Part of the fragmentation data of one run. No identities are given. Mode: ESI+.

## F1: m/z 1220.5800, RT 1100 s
++++ 70-100%: 862.4423	884.3273
++ 10-30%: 762.5245	784.3165	1120.4597
+ 0-10%: 1106.2678

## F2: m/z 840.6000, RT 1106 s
++++ 70-100%: 694.5234
+++ 30-70%: 740.4973
++ 10-30%: 695.5161
+ 0-10%: 594.5081	741.5116

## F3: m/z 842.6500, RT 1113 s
++++ 70-100%: 695.5095
+++ 30-70%: 741.5134
++ 10-30%: 694.6465	696.5414
+ 0-10%: 740.6628	742.5636

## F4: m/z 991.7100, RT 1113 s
++++ 70-100%: 905.5110	963.6318
+++ 30-70%: 654.5173	749.7042	838.6100	860.5033	864.5856	906.6377	964.7119	973.5510

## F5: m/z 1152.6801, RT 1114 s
++++ 70-100%: 1108.5806
+++ 30-70%: 1109.6265
++ 10-30%: 1020.5543	1134.5315
+ 0-10%: 807.3619	1021.4973	1090.5533	1124.5770	1125.6267	1135.5432

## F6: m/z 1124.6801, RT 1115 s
++++ 70-100%: 1080.5260
+++ 30-70%: 1081.5504
++ 10-30%: 992.5992	1106.4911
+ 0-10%: 879.5033	1062.4899	1078.4755	1096.6445	1097.6631	1107.5474

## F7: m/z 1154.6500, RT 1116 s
++++ 70-100%: 1109.5385
+++ 30-70%: 1110.5905
++ 10-30%: 1021.6771	1111.6787	1135.6321
+ 0-10%: 1022.5826	1091.5721	1125.6301	1126.6378	1136.5912

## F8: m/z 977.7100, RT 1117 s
++++ 70-100%: 607.5156	850.4365
+++ 30-70%: 766.5293
++ 10-30%: 548.3896	608.4551	689.4084	851.6273	949.5925
+ 0-10%: 767.5927	891.5183

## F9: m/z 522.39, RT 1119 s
++++ 70-100%: 354.1897
+++ 30-70%: 450.3286
++ 10-30%: 282.1178	355.2440	504.3535
+ 0-10%: 451.3957

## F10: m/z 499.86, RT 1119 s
++++ 70-100%: 482.3517
+++ 30-70%: 363.4077	439.2455
++ 10-30%: 261.2836	365.4483	367.2478	382.1410	430.0185	463.5030	481.0842

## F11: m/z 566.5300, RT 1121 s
++++ 70-100%: 462.1822
++ 10-30%: 244.1531	335.4147	398.1866	444.3239	463.1978	494.2881	549.4655
+ 0-10%: 399.3727	509.1928

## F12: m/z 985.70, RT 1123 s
++++ 70-100%: 884.5537	923.5370	967.5863
+++ 30-70%: 857.6106	885.5394	924.5583	941.5955	956.7052
++ 10-30%: 942.5793	968.7893

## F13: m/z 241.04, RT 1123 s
++++ 70-100%: 185.0340
+++ 30-70%: 213.1447	222.9338
++ 10-30%: 86.9494	108.9023	197.0657	224.0941
+ 0-10%: 210.9662

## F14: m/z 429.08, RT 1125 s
++++ 70-100%: 355.6786	370.3281
++ 10-30%: 148.1024	158.0518	352.2845	356.3563	410.2562
+ 0-10%: 205.1702	346.7531	411.2664

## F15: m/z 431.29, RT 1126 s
++++ 70-100%: 359.1667
+++ 30-70%: 205.1337
++ 10-30%: 360.2257
+ 0-10%: 245.1502

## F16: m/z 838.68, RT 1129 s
++++ 70-100%: 692.4811
+++ 30-70%: 674.5582	693.4873	738.5167
++ 10-30%: 675.6811	820.4720
+ 0-10%: 592.4019	739.7990	821.6022

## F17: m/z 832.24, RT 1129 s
++++ 70-100%: 717.3727
+++ 30-70%: 453.2578	718.3994	772.4391	803.4828	804.5281	813.4993
++ 10-30%: 607.9071	661.6516	696.3369

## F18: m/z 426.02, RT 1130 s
++++ 70-100%: 276.0364	407.3311
+++ 30-70%: 389.2608	390.2493	408.3457	409.9557
++ 10-30%: 277.0439	286.1553	304.1755	356.4379

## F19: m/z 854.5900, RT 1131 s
++++ 70-100%: 708.4697
+++ 30-70%: 740.4567
++ 10-30%: 709.5372	741.6166
+ 0-10%: 594.4542

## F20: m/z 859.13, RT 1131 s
++++ 70-100%: 712.4325	744.6472	840.1910
+++ 30-70%: 711.2948	713.4952	743.5227	745.6088	748.2069	841.4484
++ 10-30%: 672.5149

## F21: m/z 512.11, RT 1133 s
++++ 70-100%: 453.1634
++ 10-30%: 267.0432	439.6625	454.2523	469.5145	493.2698	497.6884
+ 0-10%: 437.0896	494.1132	498.4029

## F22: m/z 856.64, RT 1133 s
++++ 70-100%: 709.5702
+++ 30-70%: 708.7631	741.5048
++ 10-30%: 710.5419	740.7249	742.4794
+ 0-10%: 595.4784

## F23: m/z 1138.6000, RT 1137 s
++++ 70-100%: 1094.6178
+++ 30-70%: 1095.6029
++ 10-30%: 793.3995	1120.5077
+ 0-10%: 1006.4919	1076.5690	1093.8416	1110.5901	1111.6237	1121.5404

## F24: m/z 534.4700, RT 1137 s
++++ 70-100%: 366.2689	380.2663	462.3252
+++ 30-70%: 516.3625
++ 10-30%: 294.1166	308.1530	463.3871	517.3055
+ 0-10%: 367.2321	381.2418

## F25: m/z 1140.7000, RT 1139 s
++++ 70-100%: 1095.5775
+++ 30-70%: 1096.6045
++ 10-30%: 1097.5709	1121.5713
+ 0-10%: 794.4353	896.5251	1007.5421	1077.6617	1111.4755	1122.6296

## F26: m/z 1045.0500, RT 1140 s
++++ 70-100%: 623.3093	972.7786	973.4978	1027.6599
+++ 30-70%: 468.5690	551.2544	615.3125	955.3541
++ 10-30%: 606.0096	877.2869

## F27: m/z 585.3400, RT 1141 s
++++ 70-100%: 254.9631	368.1968
++ 10-30%: 227.0496	331.2400
+ 0-10%: 494.1595	540.3266

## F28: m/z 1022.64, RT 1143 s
++++ 70-100%: 935.3356	936.6779	949.5831	993.9539	994.6322
+++ 30-70%: 868.6813	869.5975	895.4414	951.7986	952.5848

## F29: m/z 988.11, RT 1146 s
++++ 70-100%: 915.2957
+++ 30-70%: 534.4353	969.2427
++ 10-30%: 383.8542	494.4023	705.4647	855.2781	873.5391	886.9705	970.5684

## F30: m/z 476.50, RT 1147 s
++++ 70-100%: 308.1740	458.3190
+++ 30-70%: 344.2335	362.2108
++ 10-30%: 194.0215
+ 0-10%: 459.3525

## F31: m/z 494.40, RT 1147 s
++++ 70-100%: 276.2468	288.2524
+++ 30-70%: 262.2996	422.3060
++ 10-30%: 286.0373	290.0154	302.3046	303.9838	404.0960
+ 0-10%: 207.1364

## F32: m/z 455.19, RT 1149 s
++++ 70-100%: 396.2206
+++ 30-70%: 437.4558
++ 10-30%: 158.1669	317.0399	382.2379	436.5008	441.2408	445.8060
+ 0-10%: 259.2977	414.3732

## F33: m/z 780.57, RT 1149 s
++++ 70-100%: 634.4144
++ 10-30%: 380.3329	708.3866	762.4100
+ 0-10%: 616.4617	635.5596

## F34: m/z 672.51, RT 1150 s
++++ 70-100%: 654.3080
+++ 30-70%: 636.3286
++ 10-30%: 344.2101	362.1694	504.2579
+ 0-10%: 653.6865

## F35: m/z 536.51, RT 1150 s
++++ 70-100%: 367.1896	368.2460
+++ 30-70%: 366.2117	464.3514	518.3718
++ 10-30%: 294.1157	295.1625	296.2455	463.4296	519.4294

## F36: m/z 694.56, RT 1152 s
++++ 70-100%: 594.5189
++ 10-30%: 408.3020	595.5765
+ 0-10%: 308.2817	480.3853	676.5457

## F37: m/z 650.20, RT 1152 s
++++ 70-100%: 355.4000	631.3765	632.2924
+++ 30-70%: 217.2062	337.1596	514.3737	550.4180	562.9270	578.1555	613.4557

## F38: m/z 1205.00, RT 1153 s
++++ 70-100%: 556.3754
+++ 30-70%: 694.6333	969.7700	1089.8021	1111.2672	1185.4795
++ 10-30%: 782.9286	957.6003	1100.4100	1144.2556

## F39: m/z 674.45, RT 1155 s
++++ 70-100%: 655.2734
+++ 30-70%: 637.3322
++ 10-30%: 656.3901
+ 0-10%: 344.3105	362.2208	363.2103	638.3467

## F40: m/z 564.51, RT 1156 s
++++ 70-100%: 396.1793	546.3156
+++ 30-70%: 322.1815	492.3070
++ 10-30%: 324.2287	378.1716	397.2335	493.4629	521.3906	547.3431

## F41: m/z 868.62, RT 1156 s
++++ 70-100%: 722.4982
++ 10-30%: 723.6240	768.5106
+ 0-10%: 769.6587

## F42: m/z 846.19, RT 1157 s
++++ 70-100%: 732.1854	828.4022
+++ 30-70%: 523.7180	710.3818	714.2629	765.3707	787.6649	801.6995	809.9052	837.1533

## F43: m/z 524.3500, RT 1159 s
++++ 70-100%: 300.2406	319.9375
+++ 30-70%: 291.9787	434.1743
++ 10-30%: 302.1776	450.1771	452.2715	505.5861	506.3256
+ 0-10%: 451.1501

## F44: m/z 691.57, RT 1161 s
++++ 70-100%: 509.3535	673.3948
+++ 30-70%: 631.4299	674.5417
++ 10-30%: 447.3506	510.4060	537.3079	579.4865	632.4547	655.4231

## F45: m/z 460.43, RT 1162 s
++++ 70-100%: 442.2617
++ 10-30%: 368.2483	386.2697
+ 0-10%: 350.3948	443.3943

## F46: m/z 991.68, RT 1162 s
++++ 70-100%: 864.5830	905.5409	963.6267	973.5665
+++ 30-70%: 621.5019	860.5698	865.5490	906.6100	964.6805	974.6364

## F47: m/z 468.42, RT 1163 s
++++ 70-100%: 264.0810	378.0448
+++ 30-70%: 235.8782
++ 10-30%: 167.0756	450.0696

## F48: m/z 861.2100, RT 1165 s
++++ 70-100%: 714.3391
+++ 30-70%: 760.4799
++ 10-30%: 654.3501	672.3319	780.2844	781.1816
+ 0-10%: 534.2952	577.4904	842.8851	843.5865

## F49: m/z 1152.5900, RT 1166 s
++++ 70-100%: 1108.6643
+++ 30-70%: 1109.6116
++ 10-30%: 1020.5281	1134.4733	1135.6138
+ 0-10%: 1021.5903	1090.5444	1107.9641	1124.5117	1125.3905

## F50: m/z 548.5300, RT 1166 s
++++ 70-100%: 380.2460	476.3302
+++ 30-70%: 530.3169
++ 10-30%: 308.1972	381.2045	477.4678	531.3804
+ 0-10%: 324.2562	458.1406

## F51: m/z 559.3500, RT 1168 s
++++ 70-100%: 462.1915
++ 10-30%: 244.0741	444.1253	463.2328
+ 0-10%: 419.2009	502.3029	544.7139

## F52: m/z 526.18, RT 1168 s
++++ 70-100%: 507.3745
+++ 30-70%: 237.1788	292.3112	320.9665	389.4106	435.3276	453.3346	491.7232	499.6617	508.3892

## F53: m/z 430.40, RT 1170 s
++++ 70-100%: 358.2797
++ 10-30%: 221.1195	290.0974	340.2429	359.3092
+ 0-10%: 318.1276

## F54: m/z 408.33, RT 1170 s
++++ 70-100%: 290.1495	318.1558	390.1123
+++ 30-70%: 188.0917	221.0963
+ 0-10%: 203.1973	336.3947

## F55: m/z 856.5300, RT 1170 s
++++ 70-100%: 746.4252
+++ 30-70%: 771.4921
++ 10-30%: 772.5887
+ 0-10%: 661.4955

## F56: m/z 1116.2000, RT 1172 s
++++ 70-100%: 873.3450
+++ 30-70%: 1043.4055
++ 10-30%: 1044.4130
+ 0-10%: 568.4191	893.2642

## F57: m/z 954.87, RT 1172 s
++++ 70-100%: 571.3096	818.2910	910.8689	937.5028
+++ 30-70%: 570.2611	633.6011	644.1600	804.6891	808.6874	853.6379

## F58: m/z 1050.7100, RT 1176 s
++++ 70-100%: 977.5353
+++ 30-70%: 879.9246	976.3820	978.4514	1014.5349	1032.6405
++ 10-30%: 626.5060	694.2795	935.9280
+ 0-10%: 903.6862

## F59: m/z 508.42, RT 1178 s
++++ 70-100%: 276.3285
+++ 30-70%: 302.2020	436.2822
++ 10-30%: 303.9977
+ 0-10%: 207.1417	300.0739	418.0321

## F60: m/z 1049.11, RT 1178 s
++++ 70-100%: 975.8269
+++ 30-70%: 934.6305	976.5382
++ 10-30%: 766.1060	860.4510
+ 0-10%: 330.1262	880.1616

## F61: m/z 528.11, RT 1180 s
++++ 70-100%: 509.2418
++ 10-30%: 200.1260	322.2021	323.0612
+ 0-10%: 436.3807	437.2316	471.4273	514.4609

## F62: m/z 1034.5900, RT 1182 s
++++ 70-100%: 508.2361
+++ 30-70%: 509.2042
++ 10-30%: 822.5200	1015.3816
+ 0-10%: 524.9485	732.8837	755.5594	808.5247	1016.4592

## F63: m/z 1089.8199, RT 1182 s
++++ 70-100%: 1017.2982
+++ 30-70%: 636.1765
++ 10-30%: 564.1293	903.3063	945.3743	1018.4161
+ 0-10%: 565.2256	831.2747	849.0741	946.5496

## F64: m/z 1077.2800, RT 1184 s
++++ 70-100%: 548.5056	549.3833	550.4574	1040.4138
+++ 30-70%: 551.3149	1041.3784	1058.5032	1059.3884
++ 10-30%: 967.9578	986.4999

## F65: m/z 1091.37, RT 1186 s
++++ 70-100%: 1018.2705
++ 10-30%: 564.1920	565.2097	636.1786	637.1605	946.4124	1019.3638
+ 0-10%: 904.2175	947.3954	1000.2618

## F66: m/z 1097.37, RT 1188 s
++++ 70-100%: 570.2675	571.3026
++ 10-30%: 384.2620	498.2539	499.2379
+ 0-10%: 385.3207	572.3141

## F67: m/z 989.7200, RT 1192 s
++++ 70-100%: 875.1572	953.7111	971.2594
+++ 30-70%: 711.4132	929.3442	962.6620
++ 10-30%: 643.3899	644.4050	892.6925	916.9856

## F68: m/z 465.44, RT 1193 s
++++ 70-100%: 447.3730
+++ 30-70%: 184.0961	321.3351	415.3048
++ 10-30%: 170.0229	305.2300	405.2799	406.3120	433.2600	448.4362

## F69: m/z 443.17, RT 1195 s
++++ 70-100%: 161.9979
+++ 30-70%: 383.1770	429.4101
++ 10-30%: 369.7367	415.3667	424.3228	425.5099	426.2770	428.4987
+ 0-10%: 147.9519

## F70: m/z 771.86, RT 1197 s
++++ 70-100%: 753.3469
+++ 30-70%: 592.4324	735.5004	739.0824
++ 10-30%: 554.7769	635.7224	669.6815	729.4631	736.6033	739.7722

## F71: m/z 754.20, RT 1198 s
++++ 70-100%: 594.4307
++ 10-30%: 412.3259	576.3777
+ 0-10%: 593.7462	695.5878	735.2468

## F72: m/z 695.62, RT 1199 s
++++ 70-100%: 623.4608
+++ 30-70%: 483.3910	539.3860	605.4311	635.5157	677.4066
++ 10-30%: 528.4117	624.5132	636.4359	678.6277

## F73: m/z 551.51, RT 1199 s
++++ 70-100%: 523.4128	533.3909
+++ 30-70%: 524.4242	534.3735
++ 10-30%: 461.4403	479.3791	505.3964	522.4375
+ 0-10%: 421.3146	462.4418

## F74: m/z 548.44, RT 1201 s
++++ 70-100%: 380.2438
+++ 30-70%: 476.3488
++ 10-30%: 308.1880	530.3491
+ 0-10%: 324.1883	381.2807	477.3954

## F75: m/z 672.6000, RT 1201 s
++++ 70-100%: 504.3426
+++ 30-70%: 344.2132	362.2020	654.4014
++ 10-30%: 333.2415	351.3707	505.3809
+ 0-10%: 448.3128	655.4777

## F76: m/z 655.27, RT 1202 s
++++ 70-100%: 622.3201	637.2809
+++ 30-70%: 536.2302	595.3802	623.3751
++ 10-30%: 568.4805	570.3580	577.5754	596.4017	636.2339

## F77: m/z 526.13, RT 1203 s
++++ 70-100%: 507.3024	508.3459
+++ 30-70%: 509.2823	511.5259
++ 10-30%: 396.4773	422.3303	463.3332	466.3126	493.6022	510.2643

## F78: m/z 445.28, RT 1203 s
++++ 70-100%: 253.2496	317.0110
+++ 30-70%: 191.0867	409.2051
++ 10-30%: 129.0528	143.1042	169.1261	197.0318	263.1409	281.2170

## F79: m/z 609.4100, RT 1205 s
++++ 70-100%: 531.3912	549.3535
+++ 30-70%: 591.3925
++ 10-30%: 476.2942	532.4298	550.4066	592.5081
+ 0-10%: 533.4236

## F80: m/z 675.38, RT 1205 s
++++ 70-100%: 557.3046	643.2355
++ 10-30%: 588.4202	616.4474
+ 0-10%: 344.3097	362.2722	506.4285	615.2992	647.1187	657.5874

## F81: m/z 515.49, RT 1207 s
++++ 70-100%: 185.0771	353.2311	444.4260
+++ 30-70%: 496.8010
++ 10-30%: 259.2345	471.1642	472.6908	487.4106	497.9349	500.3414

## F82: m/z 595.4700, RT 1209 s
++++ 70-100%: 535.3507
+++ 30-70%: 536.3569
++ 10-30%: 567.4275

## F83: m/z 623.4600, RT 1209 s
++++ 70-100%: 605.2433
+++ 30-70%: 546.2935
++ 10-30%: 545.3023	547.3608	563.3112	573.2458	606.3481
+ 0-10%: 531.2396	559.3721	574.4541

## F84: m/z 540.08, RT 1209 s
++++ 70-100%: 513.5737	522.4673	523.4135
+++ 30-70%: 300.1732	451.5048	479.7475	481.4210	496.6060	507.2690	521.4402

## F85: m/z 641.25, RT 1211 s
++++ 70-100%: 623.2971
+++ 30-70%: 554.4401	581.3330	608.2808	609.3610
++ 10-30%: 553.5792	622.3024
+ 0-10%: 390.3864	580.3435	613.4813

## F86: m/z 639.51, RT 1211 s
++++ 70-100%: 607.2763
+++ 30-70%: 579.2960
++ 10-30%: 565.3693	580.3648	608.4298	621.2222
+ 0-10%: 547.4833	548.4014	566.3695	622.3674

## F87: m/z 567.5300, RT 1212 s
++++ 70-100%: 494.3125
+++ 30-70%: 421.3795	495.4037
++ 10-30%: 407.3823	422.3730	476.3813	479.3055	507.3074	538.2913
+ 0-10%: 549.3243

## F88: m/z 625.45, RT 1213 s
++++ 70-100%: 589.3210	607.3038
++ 10-30%: 340.4145	608.4656
+ 0-10%: 547.2849	565.2261	581.5037	590.3445

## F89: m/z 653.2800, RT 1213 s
++++ 70-100%: 593.2315	621.2748
+++ 30-70%: 535.3348	566.2411	594.2079	634.3493	635.3540
++ 10-30%: 579.2347	625.4272	636.1158

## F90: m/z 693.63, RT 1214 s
++++ 70-100%: 633.4311	675.4543
+++ 30-70%: 539.3820	676.5266
++ 10-30%: 495.3456	581.4998	619.4982	634.5365	657.4340
+ 0-10%: 615.5049

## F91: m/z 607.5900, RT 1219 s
++++ 70-100%: 547.3755	579.3769
+++ 30-70%: 548.3459	580.3848
++ 10-30%: 519.4199	549.3688
+ 0-10%: 487.3982	520.3497	575.3384	589.2896

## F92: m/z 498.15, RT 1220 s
++++ 70-100%: 211.1690	481.0155
++ 10-30%: 384.3132	453.1420
+ 0-10%: 288.0089	462.3665	469.2278	479.2830	484.2474	496.5807

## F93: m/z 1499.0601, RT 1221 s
++++ 70-100%: 1465.7418	1470.7211
+++ 30-70%: 811.2380	951.9252	1162.6031	1187.3381	1423.9415	1480.3014	1481.1925
++ 10-30%: 1385.5106

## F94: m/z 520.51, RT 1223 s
++++ 70-100%: 475.3007
+++ 30-70%: 476.3416
++ 10-30%: 207.0723	246.1334	310.1979	488.3403
+ 0-10%: 292.1285	489.4967

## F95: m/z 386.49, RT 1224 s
++++ 70-100%: 368.2653
++ 10-30%: 350.2850	369.3311

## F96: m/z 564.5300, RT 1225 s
++++ 70-100%: 381.2603	382.1942
+++ 30-70%: 380.2963	491.4872	492.3706	546.4248
++ 10-30%: 308.1754	309.2075	310.2643	547.3944

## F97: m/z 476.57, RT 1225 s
++++ 70-100%: 175.9880	252.0512
+++ 30-70%: 161.9210
++ 10-30%: 155.0672	169.1020	266.1028	307.9788	458.3515
+ 0-10%: 253.1731	461.4269

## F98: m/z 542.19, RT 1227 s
++++ 70-100%: 513.6948	523.2972	524.4987
+++ 30-70%: 481.4518	485.2779	509.2354	533.3031
++ 10-30%: 451.4141	510.2443	514.4695

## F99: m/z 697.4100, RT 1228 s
++++ 70-100%: 678.3361	679.3659
+++ 30-70%: 660.3326	661.3416
++ 10-30%: 643.4164
+ 0-10%: 344.2993	375.2893	528.3046	642.3610

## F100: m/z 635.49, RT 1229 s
++++ 70-100%: 617.3691
+++ 30-70%: 533.3341	603.2960	618.4032
++ 10-30%: 534.4211	557.3461	575.3716	576.3645	591.3325	607.3858

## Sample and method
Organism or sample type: Okeania plumata
Mass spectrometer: LTQ Advantage Max spectrometer
This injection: method: LTQ Advantage Max; material: cyanobacteria
Dataset: Cyanobacteria, Okeania plumata
Repository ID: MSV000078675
